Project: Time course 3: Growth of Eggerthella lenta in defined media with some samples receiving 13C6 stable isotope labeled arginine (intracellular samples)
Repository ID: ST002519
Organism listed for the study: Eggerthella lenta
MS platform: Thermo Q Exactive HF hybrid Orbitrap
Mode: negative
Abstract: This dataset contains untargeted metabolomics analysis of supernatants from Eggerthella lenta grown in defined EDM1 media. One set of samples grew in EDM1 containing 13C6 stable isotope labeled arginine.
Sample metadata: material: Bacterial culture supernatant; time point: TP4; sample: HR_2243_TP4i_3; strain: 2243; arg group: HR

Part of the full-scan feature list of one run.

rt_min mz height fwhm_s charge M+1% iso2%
8.84 89.0245 1.7e5 9 - - -
8.84 174.9262 7.7e4 13 - - -
8.84 91.0198 6.1e4 7 - - -
8.84 218.0824 5.0e4 8 - - -
8.84 585.3014 3.6e4 5 - - -
8.84 61.9971 2.5e4 11 - - -
8.84 189.9403 2.4e4 10 - - -
8.84 203.9369 2.0e4 11 - - -
8.84 143.9521 1.8e4 10 - - -
8.84 90.9992 1.8e4 3 - - -
8.84 187.8889 1.6e4 3 - - -
8.84 273.0691 1.4e4 5 - - -
8.85 216.0854 1.3e5 12 - - -
8.85 165.0406 5.3e4 15 - - -
8.85 231.9183 3.0e4 9 - - -
8.85 343.9952 2.3e4 7 - - -
8.85 175.9247 2.2e4 12 - - -
8.85 137.0357 2.0e4 25 - - -
8.85 145.0619 2.0e4 6 - - -
8.85 468.1847 1.8e4 6 - - -
8.85 240.0644 1.8e4 5 - - -
8.85 114.0197 1.4e4 22 - - -
8.87 265.0864 1.3e5 8 - - -
8.87 263.0312 4.9e4 11 - - -
8.87 215.0821 4.8e4 10 - - -
8.87 231.8695 4.5e4 6 - - -
8.87 171.9319 4.0e4 10 - - -
8.87 451.1943 3.5e4 6 - - -
8.87 460.1463 3.2e4 8 - - -
8.87 100.9261 2.8e4 23 - - -
8.87 299.0643 2.6e4 12 - - -
8.87 231.9427 2.5e4 8 - - -
8.87 147.9270 2.3e4 11 - - -
8.87 158.9390 1.8e4 7 - - -
8.87 80.9749 1.7e4 9 - - -
8.87 349.1443 1.5e4 5 - - -
8.87 118.9327 1.4e4 20 - - -
8.87 135.0107 1.4e4 12 - - -
8.87 128.0717 1.4e4 8 - - -
8.88 247.0928 9.5e4 10 - - -
8.88 300.0676 8.1e4 10 - - -
8.88 461.1498 6.1e4 5 - - -
8.88 390.8708 5.3e4 13 1 31 -
8.88 264.0830 4.4e4 8 - - -
8.88 238.0674 4.3e4 9 - - -
8.88 118.9269 4.3e4 23 - - -
8.88 320.0265 4.2e4 8 - - -
8.88 185.9473 3.8e4 10 - - -
8.88 362.8758 3.3e4 7 - - -
8.88 116.9517 2.7e4 10 - - -
8.88 131.0907 2.6e4 34 - - -
8.88 282.0865 2.3e4 5 - - -
8.88 100.9152 1.9e4 20 - - -
8.88 451.1209 1.9e4 6 - - -
8.88 503.1662 1.9e4 8 - - -
8.88 237.0641 1.8e4 6 - - -
8.88 450.1912 1.7e4 6 - - -
8.88 450.1178 1.7e4 5 - - -
8.88 97.9314 1.7e4 6 - - -
8.88 116.9322 1.4e4 6 - - -
8.89 319.0234 1.9e4 5 - - -
8.89 212.0176 1.8e4 10 - - -
8.89 144.8908 1.5e4 8 - - -
8.89 359.0197 1.5e4 4 - - -
8.90 171.9471 2.5e4 21 - - -
8.91 167.9973 8.4e4 5 - - -
8.91 394.0265 2.7e4 14 - - -
8.91 209.1627 2.3e4 4 - - -
8.91 405.1086 1.9e4 3 - - -
8.91 143.9156 1.6e4 20 - - -
8.92 299.9193 3.4e4 21 - - -
8.92 171.9106 2.5e4 22 - - -
8.92 315.0804 2.0e4 12 - - -
8.92 384.0712 1.7e4 10 - - -
8.94 115.9445 3.2e4 13 - - -
8.94 91.0001 1.8e4 14 - - -
8.95 316.0837 6.0e4 12 - - -
8.95 91.0201 4.6e4 9 - - -
8.95 102.9488 2.6e4 24 - - -
8.95 119.9076 2.2e4 12 - - -
8.95 297.0047 1.4e4 5 - - -
8.96 146.9387 1.6e5 8 - - -
8.96 130.0510 1.4e5 8 - - -
8.96 163.8975 7.4e4 20 - - -
8.96 223.9087 5.9e4 11 - - -
8.96 273.8912 5.0e4 10 - - -
8.96 207.9313 2.3e4 22 - - -
8.96 165.8945 2.1e4 19 - - -
8.96 140.9175 2.0e4 8 - - -
8.96 159.9392 1.9e4 21 - - -
8.96 368.0553 1.8e4 10 - - -
8.96 265.8512 1.6e4 7 - - -
8.96 196.1036 1.5e4 4 - - -
8.99 116.9050 2.4e4 13 - - -
9.00 177.9032 7.8e4 19 - - -
9.00 197.9632 3.5e4 13 - - -
9.00 146.9329 1.5e4 11 - - -
9.00 144.8916 1.5e4 19 - - -
9.01 134.8947 1.7e5 19 - - -
9.01 160.9356 5.7e4 23 - - -
9.01 132.8679 4.8e4 19 - - -
9.01 326.9036 2.5e4 11 - - -
9.01 135.8948 2.3e4 14 - - -
9.01 180.8998 2.0e4 15 - - -
9.01 187.8612 1.5e4 10 - - -
9.01 316.9094 1.4e4 18 - - -
9.01 192.9114 1.4e4 17 - - -
9.02 116.9527 2.2e4 10 - - -
9.02 117.9251 1.8e4 22 - - -
9.02 136.8630 1.5e4 14 - - -
9.04 325.0357 1.8e5 5 - - -
9.04 326.0389 8.1e4 7 1 17 -
9.04 391.0166 3.7e4 5 - - -
9.04 392.0199 3.6e4 5 - - -
9.04 422.9542 3.5e4 5 - - -
9.04 115.9251 3.2e4 15 - - -
9.04 423.9573 2.8e4 5 - - -
9.04 421.0062 2.6e4 5 - - -
9.04 281.0273 2.3e4 3 - - -
9.04 393.0231 1.9e4 5 - - -
9.04 115.9266 1.7e4 5 - - -
9.04 424.9604 1.5e4 5 - - -
9.04 408.0068 1.4e4 5 - - -
9.04 443.9916 1.4e4 4 - - -
9.05 422.0095 2.0e4 5 - - -
9.05 115.9153 1.4e4 16 - - -
9.06 90.9877 5.4e4 15 - - -
9.06 201.9063 4.5e4 15 - - -
9.06 153.8686 2.8e4 14 - - -
9.06 184.9160 1.8e4 11 - - -
9.07 192.9002 1.8e4 18 - - -
9.07 238.8702 1.7e4 3 - - -
9.07 121.9441 1.7e4 8 - - -
9.07 285.9088 1.6e4 16 - - -
9.07 148.9702 1.6e4 12 - - -
9.07 204.9322 1.5e4 19 - - -
9.07 216.8770 1.4e4 14 - - -
9.07 240.8710 1.4e4 19 - - -
9.09 194.9059 2.1e5 17 - - -
9.09 213.8799 1.7e5 17 - - -
9.09 117.9287 1.7e5 19 - - -
9.09 111.0200 1.4e5 6 - - -
9.09 129.9758 8.9e4 12 - - -
9.09 215.8769 7.3e4 15 - - -
9.09 136.8917 5.7e4 19 - - -
9.09 119.9470 4.9e4 11 - - -
9.09 258.9161 3.2e4 16 - - -
9.09 195.9059 3.1e4 17 - - -
9.09 134.8651 2.8e4 19 - - -
9.09 199.8512 2.6e4 17 - - -
9.09 116.9515 2.6e4 9 - - -
9.09 102.9569 2.5e4 11 - - -
9.09 180.9731 2.4e4 13 - - -
9.09 255.8224 2.3e4 11 - - -
9.09 232.9446 2.3e4 5 - - -
9.09 248.9607 2.3e4 10 - - -
9.09 229.9012 2.2e4 11 - - -
9.09 207.9187 2.1e4 13 - - -
9.09 188.9333 2.0e4 22 - - -
9.09 212.1313 1.7e4 10 - - -
9.09 335.8915 1.6e4 17 - - -
9.10 165.0751 7.5e4 4 - - -
9.10 91.0195 5.7e4 10 - - -
9.10 166.0785 3.5e4 4 - - -
9.10 61.9974 3.0e4 18 - - -
9.10 257.8195 2.1e4 11 - - -
9.10 283.2099 2.0e4 3 - - -
9.10 144.9560 1.7e4 19 - - -
9.10 117.0427 1.5e4 13 - - -
9.10 239.9033 1.4e4 19 - - -
9.11 115.8990 2.4e4 6 - - -
9.13 248.9220 1.6e5 19 - - -
9.13 372.0309 1.5e5 4 - - -
9.13 352.0447 8.8e4 4 - - -
9.13 373.0343 8.4e4 4 - - -
9.13 449.9744 6.4e4 4 - - -
9.13 449.0296 4.6e4 7 - - -
9.13 450.9773 4.5e4 4 - - -
9.13 221.9030 2.3e4 19 - - -
9.13 471.9561 2.0e4 4 - - -
9.13 471.0112 1.8e4 4 - - -
9.13 115.9263 1.7e4 4 - - -
9.13 435.0269 1.4e4 4 - - -
9.14 116.9212 2.0e5 5 - - -
9.14 448.0263 5.5e4 4 - - -
9.14 470.0080 3.2e4 4 - - -
9.14 446.1421 3.0e4 2 - - -
9.14 440.0185 2.9e4 4 - - -
9.14 91.0004 1.9e4 8 - - -
9.14 249.9222 1.7e4 12 - - -
9.14 441.0216 1.6e4 4 - - -
9.14 225.8975 1.4e4 11 - - -
9.15 134.0370 2.0e4 4 - - -
9.16 132.0303 1.0e5 4 - - -
9.16 133.0336 7.1e4 4 - - -
9.18 181.9473 6.7e4 4 - - -
9.18 264.8822 2.4e4 15 - - -
9.18 155.8657 2.0e4 13 - - -
9.19 296.8201 1.4e5 2 - - -
9.19 216.8538 1.0e5 6 - - -
9.19 210.9627 9.0e4 3 - - -
9.19 161.9137 7.5e4 13 - - -
9.19 152.0023 6.5e4 6 - - -
9.19 316.8538 3.6e4 2 - - -
9.19 98.9491 1.7e4 12 - - -
9.19 217.8540 1.7e4 6 - - -
9.19 124.9550 1.5e4 9 - - -
9.20 294.8719 2.1e5 15 - - -
9.20 88.0405 4.6e4 15 - - -
9.20 166.9751 3.5e4 3 - - -
9.20 131.0714 3.4e4 28 - - -
9.20 422.0093 2.2e4 4 - - -
9.22 610.8009 7.6e4 9 - - -
9.22 91.0054 4.6e4 3 - - -
9.22 80.9631 4.4e4 3 - - -
9.23 512.8233 2.1e5 8 - - -
9.23 586.8550 2.1e5 8 - - -
9.23 178.9402 1.0e5 8 - - -
9.23 73.2313 1.0e5 11 - - -
9.23 684.8324 9.5e4 6 - - -
9.23 73.2327 7.4e4 11 - - -
9.23 414.8464 6.2e4 8 - - -
9.23 392.8492 4.0e4 13 - - -
9.23 97.7257 2.8e4 13 - - -
9.23 178.0511 2.0e4 4 - - -
9.23 118.4285 1.8e4 6 - - -
9.24 158.9254 1.3e5 11 - - -
9.24 97.9739 6.7e4 7 - - -
9.24 90.9881 6.2e4 7 - - -
9.24 141.0304 2.6e4 7 - - -
9.24 145.0700 2.3e4 5 - - -
9.24 97.7274 2.2e4 9 - - -
9.25 374.8386 2.8e4 7 - - -
9.25 472.8157 2.6e4 6 - - -
9.27 91.0194 5.2e4 15 - - -
9.27 544.7979 2.4e4 13 - - -
9.27 293.0112 7.7e4 9 - - -
9.27 176.8909 6.5e4 4 - - -
9.27 176.9775 5.2e4 11 - - -
9.27 62.9640 2.9e4 7 - - -
9.27 390.8864 2.4e4 10 - - -
9.28 276.8612 1.8e5 11 1 16 -
9.28 194.9940 1.8e5 7 - - -
9.28 96.9646 1.3e5 6 - - -
9.28 292.8309 9.7e4 6 - - -
9.28 292.9043 7.1e4 12 - - -
9.28 292.9084 5.6e4 6 - - -
9.28 194.9329 5.4e4 9 - - -
9.28 782.8094 5.0e4 6 - - -
9.28 194.9299 3.5e4 6 - - -
9.28 490.8818 3.1e4 7 - - -
9.28 276.8522 3.1e4 13 - - -
9.28 804.7917 2.3e4 12 - - -
9.28 212.0184 2.0e4 49 - - -
9.28 398.8868 1.7e4 10 - - -
9.28 158.0460 1.6e4 5 - - -
9.29 510.8597 1.9e5 13 - - -
9.29 111.0200 1.6e5 30 - - -
9.29 96.9751 1.6e5 8 - - -
9.29 608.8370 9.4e4 13 - - -
9.29 508.9948 8.2e4 6 - - -
9.29 392.9048 6.4e4 8 - - -
9.29 706.8142 5.8e4 13 - - -
9.29 194.9634 5.0e4 7 - - -
9.29 96.7012 4.5e4 8 - - -
9.29 195.7155 2.5e4 9 - - -
9.29 391.0388 1.6e4 5 - - -
9.30 606.9719 2.4e4 5 - - -
9.30 608.9207 2.2e4 6 - - -
9.30 212.1307 1.7e4 29 - - -
9.31 96.9772 5.2e4 9 - - -
9.31 293.0200 4.9e4 8 - - -
9.31 428.8567 1.5e4 7 - - -
9.32 213.0735 1.6e4 7 - - -
9.34 439.8179 1.9e4 8 - - -
9.35 289.8692 4.4e4 8 - - -
9.35 334.8800 2.8e4 7 - - -
9.35 243.8637 2.5e4 7 - - -
9.35 98.9490 2.1e4 7 - - -
9.35 496.8637 2.0e4 5 - - -
9.36 542.7969 7.0e4 9 - - -
9.36 179.8845 4.6e4 14 - - -
9.36 446.8208 3.0e4 14 - - -
9.36 741.9249 2.4e4 4 - - -
9.36 357.8358 2.3e4 7 - - -
9.37 155.0656 7.4e4 7 - - -
9.37 259.8585 3.9e4 9 - - -
9.37 728.7956 1.8e4 6 - - -
9.37 180.8999 1.6e4 5 - - -
9.37 141.0015 1.4e4 9 - - -
9.38 212.0803 2.4e4 7 - - -
9.38 91.0071 2.3e4 19 - - -
9.38 160.0823 2.0e4 6 - - -
9.39 296.8203 8.2e4 7 1 27 -
9.39 194.9360 6.3e4 5 - - -
9.39 91.0202 5.4e4 19 - - -
9.39 292.8359 4.4e4 7 - - -
9.39 390.8707 4.0e4 13 - - -
9.39 341.0485 2.9e4 4 - - -
9.39 78.9468 2.7e4 5 - - -
9.39 295.8721 2.2e4 13 - - -
9.39 238.8979 2.0e4 5 - - -
9.39 724.3696 2.0e4 3 - - -
9.39 258.0807 1.7e4 11 - - -
9.39 117.0434 1.5e4 14 - - -
9.40 130.0510 1.9e5 15 - - -
9.40 237.8977 1.6e5 6 - - -
9.40 210.9625 6.0e4 5 - - -
9.40 216.8539 5.3e4 6 - - -
9.40 196.9459 4.4e4 2 - - -
9.40 532.8416 3.8e4 9 - - -
9.40 161.9136 3.6e4 5 - - -
9.40 434.8647 2.5e4 9 - - -
9.40 564.7789 2.4e4 6 - - -
9.40 207.0147 2.1e4 17 - - -
9.40 105.9894 1.8e4 18 - - -
9.40 254.9135 1.7e4 11 - - -
9.40 128.0621 1.6e4 8 - - -
9.41 96.9609 1.9e5 4 - - -
9.41 96.9758 3.1e4 8 - - -
9.41 788.9692 1.7e4 6 - - -
9.42 571.0330 1.2e5 7 - - -
9.42 88.9881 1.7e4 34 - - -
9.42 472.0522 1.4e4 5 - - -
9.42 467.0353 1.4e4 7 - - -
9.44 375.0786 2.0e5 6 - - -
9.44 252.0392 1.2e5 8 - - -
9.44 180.1216 1.1e5 4 - - -
9.44 359.2568 7.3e4 3 - - -
9.44 162.0979 6.3e4 4 - - -
9.44 299.0835 4.2e4 7 - - -
9.44 225.1302 4.0e4 4 - - -
9.44 135.0961 2.6e4 4 - - -
9.44 554.2072 2.2e4 3 - - -
9.44 800.1537 1.8e4 3 - - -
9.44 759.0753 1.4e4 3 - - -
9.45 555.2107 1.7e5 3 - - -
9.45 457.2337 1.2e5 3 - - -
9.45 653.1881 8.9e4 4 - - -
9.45 637.3662 5.7e4 3 - - -
9.45 751.1649 5.4e4 4 - - -
9.45 247.1121 4.1e4 4 - - -
9.45 181.1287 3.3e4 4 - - -
9.45 131.0825 3.0e4 4 - - -
9.45 405.2621 2.9e4 3 - - -
9.45 276.0981 2.5e4 4 - - -
9.45 577.1929 2.1e4 4 - - -
9.45 271.0815 2.1e4 4 - - -
9.45 675.1697 1.9e4 4 - - -
9.45 90.9991 1.5e4 9 - - -
9.46 397.0606 4.5e4 9 - - -
9.48 495.0379 5.2e4 8 - - -
9.48 593.0153 4.9e4 5 - - -
9.48 198.8936 4.2e4 4 - - -
9.48 690.9921 3.7e4 4 - - -
9.48 118.9267 2.0e4 14 - - -
9.48 136.8917 1.7e4 9 - - -
9.48 128.0376 1.5e4 13 - - -
9.50 159.9653 2.0e5 11 - - -
9.50 197.8950 1.3e5 4 - - -
9.50 390.9007 1.2e5 4 - - -
9.50 96.9604 1.1e5 4 - - -
9.50 237.8977 8.6e4 4 - - -
9.50 194.9003 7.5e4 4 - - -
9.50 294.8717 5.2e4 4 - - -
9.50 510.8597 4.9e4 6 - - -
9.50 216.8538 4.6e4 4 - - -
9.50 161.9137 4.1e4 4 - - -
9.50 134.8947 3.6e4 5 - - -
9.50 132.8679 3.0e4 14 - - -
9.50 294.9278 2.8e4 7 - - -
9.50 259.8585 1.7e4 4 - - -
9.50 335.8748 1.4e4 4 - - -
9.51 233.9300 5.9e4 9 - - -
9.51 309.1514 3.1e4 4 - - -
9.51 189.9403 1.5e4 8 - - -
9.52 229.9373 1.3e5 10 - - -
9.52 191.0198 5.3e4 4 - - -
9.52 444.8201 5.0e4 19 - - -
9.52 188.9417 4.9e4 11 - - -
9.52 248.9220 4.6e4 4 - - -
9.52 362.8756 4.3e4 11 - - -
9.52 186.9340 2.8e4 4 - - -
9.52 185.9474 2.0e4 12 - - -
9.52 542.7971 1.6e4 10 - - -
9.52 212.1338 1.4e4 14 - - -
9.53 532.8422 4.6e4 23 - - -
9.53 243.0753 2.6e4 5 - - -
9.53 171.9106 2.3e4 2 - - -
9.53 630.8193 2.0e4 10 - - -
9.53 116.9960 1.8e4 36 - - -
9.53 95.9762 1.4e4 28 - - -
9.55 135.0300 2.0e5 10 - - -
9.55 217.0579 3.2e4 3 - - -
9.55 118.9268 3.0e4 6 - - -
9.55 327.0331 2.7e4 3 - - -
9.55 158.0460 1.5e4 12 - - -
9.55 147.0299 1.4e4 13 - - -
9.56 236.0247 8.9e4 5 - - -
9.56 198.9179 6.3e4 10 - - -
